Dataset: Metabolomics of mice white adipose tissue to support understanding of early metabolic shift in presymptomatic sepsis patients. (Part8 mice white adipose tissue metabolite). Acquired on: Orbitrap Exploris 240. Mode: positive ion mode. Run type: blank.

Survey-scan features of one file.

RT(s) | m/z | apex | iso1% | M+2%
336 | 265.889 | 4.1e4 | - | -
336 | 226.134 | 3.0e4 | - | -
336 | 279.159 | 1.9e4 | - | -
336 | 224.122 | 4.3e4 | - | -
336 | 314.314 | 2.7e4 | - | -
336 | 127.075 | 2.3e4 | - | -
336 | 136.076 | 2.3e4 | - | -
337 | 222.149 | 2.4e5 | 15 | -
337 | 100.112 | 1.1e5 | - | -
337 | 241.154 | 5.7e4 | - | -
337 | 431.819 | 5.0e4 | - | -
337 | 467.801 | 4.8e4 | - | -
337 | 146.938 | 2.5e4 | - | -
338 | 484.828 | 6.9e4 | - | -
338 | 238.144 | 4.6e4 | - | -
338 | 223.144 | 2.4e4 | - | -
338 | 271.227 | 2.0e4 | - | -
338 | 264.159 | 1.5e5 | - | -
338 | 136.112 | 7.0e4 | - | -
338 | 464.723 | 4.5e4 | - | -
338 | 171.169 | 3.3e4 | - | -
339 | 128.143 | 4.9e4 | - | -
339 | 281.899 | 4.7e4 | - | -
340 | 100.076 | 2.0e5 | - | -
340 | 302.196 | 1.3e5 | - | -
340 | 282.883 | 7.7e4 | - | -
340 | 485.811 | 6.2e4 | - | -
340 | 318.792 | 4.6e4 | - | -
340 | 381.800 | 3.7e4 | - | -
341 | 126.055 | 3.4e4 | - | -
341 | 177.956 | 2.5e4 | - | -
341 | 566.719 | 1.9e4 | - | -
341 | 177.112 | 2.2e5 | - | -
341 | 217.105 | 2.0e5 | - | -
341 | 212.149 | 5.3e4 | - | -
341 | 283.900 | 2.0e4 | - | -
341 | 281.247 | 1.9e4 | - | -
342 | 295.891 | 3.9e4 | - | -
342 | 263.197 | 2.9e4 | - | -
342 | 400.800 | 2.2e4 | - | -
343 | 318.191 | 1.0e5 | - | -
343 | 148.973 | 4.0e4 | - | -
343 | 96.982 | 2.8e4 | - | -
344 | 167.091 | 2.0e5 | - | -
344 | 181.987 | 5.5e4 | - | -
344 | 470.812 | 3.0e4 | - | -
344 | 262.878 | 2.9e4 | - | -
344 | 233.102 | 2.9e4 | - | -
344 | 268.139 | 2.2e4 | - | -
344 | 185.081 | 2.0e4 | - | -
344 | 265.253 | 1.9e4 | - | -
345 | 263.889 | 1.4e5 | - | -
345 | 250.144 | 8.6e4 | - | -
345 | 179.091 | 5.2e4 | - | -
345 | 517.778 | 5.1e4 | - | -
345 | 462.825 | 2.9e4 | - | -
345 | 167.972 | 2.8e4 | - | -
345 | 118.959 | 2.1e4 | - | -
346 | 300.202 | 3.5e5 | - | -
346 | 283.175 | 1.9e5 | - | -
346 | 79.956 | 6.0e4 | - | -
346 | 73.028 | 4.4e4 | - | -
346 | 100.932 | 2.4e4 | - | -
346 | 146.974 | 2.4e4 | - | -
346 | 139.965 | 2.3e4 | - | -
346 | 138.055 | 2.0e4 | - | -
346 | 269.211 | 2.0e4 | - | -
346 | 158.962 | 1.9e4 | - | -
346 | 164.948 | 2.1e4 | - | -
346 | 261.894 | 2.1e4 | - | -
347 | 664.786 | 4.8e4 | 83 | -
347 | 149.081 | 4.2e4 | - | -
347 | 75.100 | 2.7e4 | - | -
347 | 151.061 | 2.4e4 | - | -
347 | 256.263 | 2.1e4 | - | -
348 | 220.133 | 5.1e4 | - | -
348 | 145.954 | 2.2e4 | - | -
348 | 264.873 | 1.8e5 | - | -
348 | 286.186 | 4.9e4 | - | -
348 | 291.142 | 4.6e4 | - | -
348 | 173.029 | 3.7e4 | - | -
348 | 173.165 | 3.7e4 | - | -
348 | 220.118 | 3.3e4 | - | -
348 | 499.828 | 3.1e4 | - | -
349 | 104.963 | 1.9e5 | - | -
349 | 122.974 | 3.3e4 | - | -
349 | 481.817 | 3.1e4 | - | -
349 | 521.773 | 2.3e4 | - | -
349 | 466.818 | 1.9e4 | - | -
349 | 489.783 | 1.9e4 | - | -
350 | 230.183 | 5.8e4 | - | -
350 | 363.790 | 4.8e4 | - | -
350 | 149.972 | 4.0e4 | - | -
350 | 145.967 | 3.2e4 | - | -
350 | 184.097 | 2.2e4 | - | -
350 | 282.222 | 1.9e4 | - | -
351 | 206.139 | 1.8e5 | - | -
351 | 202.107 | 3.1e4 | - | -
351 | 228.121 | 2.4e4 | - | -
351 | 165.112 | 7.2e4 | - | -
351 | 181.072 | 4.9e4 | - | -
351 | 330.337 | 2.5e4 | - | -
351 | 210.112 | 2.3e4 | - | -
351 | 136.954 | 2.0e4 | - | -
352 | 115.087 | 2.0e4 | - | -
352 | 204.123 | 1.9e4 | - | -
353 | 281.912 | 6.0e4 | - | -
353 | 322.879 | 3.1e4 | - | -
353 | 252.109 | 1.7e5 | - | -
353 | 417.840 | 1.9e4 | - | -
353 | 183.113 | 1.9e4 | - | -
354 | 312.181 | 4.3e4 | - | -
354 | 108.081 | 2.3e4 | - | -
355 | 269.159 | 4.1e5 | 11 | -
355 | 291.141 | 4.6e4 | - | -
355 | 264.159 | 3.3e4 | - | -
355 | 209.128 | 2.3e4 | - | -
355 | 162.112 | 2.2e4 | - | -
355 | 145.086 | 2.1e4 | - | -
355 | 350.326 | 1.9e4 | - | -
356 | 270.155 | 1.5e5 | - | -
356 | 235.118 | 4.8e4 | - | -
356 | 207.123 | 3.7e4 | - | -
356 | 422.804 | 3.3e4 | - | -
356 | 159.102 | 3.4e5 | - | -
356 | 258.170 | 2.0e5 | - | -
356 | 71.049 | 7.5e4 | - | -
356 | 177.993 | 2.2e4 | - | -
356 | 90.948 | 2.1e4 | - | -
357 | 95.060 | 1.5e5 | - | -
357 | 142.086 | 5.3e4 | - | -
357 | 336.803 | 2.3e4 | - | -
358 | 327.201 | 5.8e4 | - | -
358 | 577.708 | 2.2e4 | - | -
358 | 344.228 | 3.2e5 | 20 | -
358 | 152.128 | 2.2e4 | - | -
358 | 149.985 | 2.2e4 | - | -
358 | 168.123 | 1.9e4 | - | -
358 | 187.144 | 1.9e4 | - | -
358 | 283.900 | 1.9e4 | - | -
359 | 183.149 | 1.7e5 | - | -
359 | 165.112 | 1.4e5 | - | -
359 | 199.108 | 7.3e4 | - | -
359 | 420.319 | 2.2e4 | - | -
359 | 331.889 | 2.2e4 | - | -
360 | 103.075 | 7.1e4 | - | -
360 | 336.931 | 2.4e4 | - | -
360 | 170.081 | 2.3e4 | - | -
360 | 192.123 | 2.2e4 | - | -
360 | 391.284 | 2.0e4 | - | -
360 | 521.773 | 1.9e4 | - | -
361 | 256.175 | 4.5e5 | - | -
361 | 133.086 | 3.5e5 | - | -
361 | 177.112 | 1.3e5 | - | -
361 | 261.131 | 9.7e4 | - | -
361 | 186.112 | 8.1e4 | - | -
361 | 168.102 | 5.8e4 | - | -
361 | 129.091 | 2.9e4 | - | -
361 | 130.032 | 2.3e4 | - | -
361 | 81.954 | 2.1e4 | - | -
361 | 269.211 | 2.0e4 | - | -
361 | 148.097 | 6.3e4 | - | -
361 | 195.113 | 5.6e4 | - | -
361 | 266.175 | 2.3e4 | - | -
361 | 154.086 | 1.9e4 | - | -
362 | 269.197 | 5.9e4 | - | -
363 | 313.186 | 3.7e5 | 14 | -
363 | 208.133 | 1.4e5 | - | -
363 | 164.093 | 3.7e4 | - | -
363 | 330.212 | 1.5e5 | 16 | -
364 | 347.145 | 1.4e5 | - | -
364 | 168.138 | 6.5e4 | - | -
364 | 172.141 | 2.6e4 | - | -
364 | 235.111 | 2.3e4 | - | -
364 | 169.134 | 2.0e4 | - | -
365 | 171.115 | 9.6e4 | - | -
365 | 125.071 | 2.5e4 | - | -
366 | 168.066 | 2.5e4 | - | -
366 | 328.160 | 1.1e5 | - | -
366 | 188.129 | 2.7e4 | - | -
366 | 109.076 | 1.9e4 | - | -
367 | 388.254 | 2.7e5 | - | -
367 | 223.117 | 2.4e5 | - | -
367 | 157.083 | 2.0e5 | - | -
367 | 152.128 | 5.6e4 | - | -
367 | 240.144 | 4.2e4 | - | -
368 | 222.149 | 4.2e5 | 15 | -
368 | 113.096 | 3.6e5 | 8 | -
368 | 158.118 | 3.0e5 | 9 | -
368 | 135.102 | 2.7e5 | - | -
368 | 117.091 | 2.0e5 | - | -
368 | 203.139 | 1.9e5 | - | -
368 | 115.075 | 1.8e5 | - | -
368 | 177.112 | 1.7e5 | - | -
368 | 95.085 | 1.7e5 | - | -
368 | 203.091 | 1.1e5 | - | -
368 | 125.107 | 5.7e4 | - | -
368 | 219.123 | 5.4e4 | - | -
368 | 286.186 | 3.7e4 | - | -
368 | 151.985 | 2.3e4 | - | -
